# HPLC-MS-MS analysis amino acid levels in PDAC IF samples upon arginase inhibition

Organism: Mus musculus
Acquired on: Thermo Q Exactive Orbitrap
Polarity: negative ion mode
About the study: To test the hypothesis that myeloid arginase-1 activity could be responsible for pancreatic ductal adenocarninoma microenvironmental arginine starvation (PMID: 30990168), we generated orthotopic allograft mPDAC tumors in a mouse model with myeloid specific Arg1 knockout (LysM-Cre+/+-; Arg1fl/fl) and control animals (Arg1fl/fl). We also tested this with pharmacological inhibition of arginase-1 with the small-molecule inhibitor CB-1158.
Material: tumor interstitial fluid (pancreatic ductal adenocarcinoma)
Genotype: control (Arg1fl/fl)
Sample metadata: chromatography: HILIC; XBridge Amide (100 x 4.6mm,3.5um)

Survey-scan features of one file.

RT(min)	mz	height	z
6.54	208.935	3.8e5	-
6.54	122.976	2.4e5	-
6.54	134.061	1.9e5	-
6.54	143.071	1.6e5	-
6.54	174.023	1.5e5	-
6.54	159.066	1.3e5	-
6.54	232.925	1.1e5	-
6.54	203.093	1.1e5	-
6.54	196.994	9.1e4	-
6.54	232.979	8.7e4	-
6.54	132.954	7.2e4	-
6.54	260.041	7.1e4	-
6.54	260.974	7.0e4	-
6.54	257.078	5.9e4	-
6.54	182.023	5.8e4	-
6.54	117.997	4.7e4	-
6.54	209.934	4.4e4	-
6.54	434.949	4.0e4	-
6.54	281.089	3.9e4	-
6.54	236.971	3.6e4	-
6.54	169.874	3.2e4	-
6.54	360.239	3.2e4	-
6.54	110.036	3.0e4	-
6.54	116.044	2.8e4	-
6.54	227.033	2.7e4	-
6.56	158.082	5.3e5	1
6.56	309.083	5.0e5	1
6.56	126.905	2.7e5	-
6.56	370.078	1.8e5	-
6.56	144.967	1.7e5	-
6.56	257.176	1.5e5	-
6.56	188.093	1.3e5	-
6.56	160.941	1.1e5	-
6.56	225.044	9.7e4	-
6.56	142.992	8.8e4	-
6.56	160.040	6.7e4	-
6.56	197.007	6.5e4	-
6.56	146.964	6.1e4	-
6.56	161.082	5.2e4	-
6.56	173.958	4.8e4	-
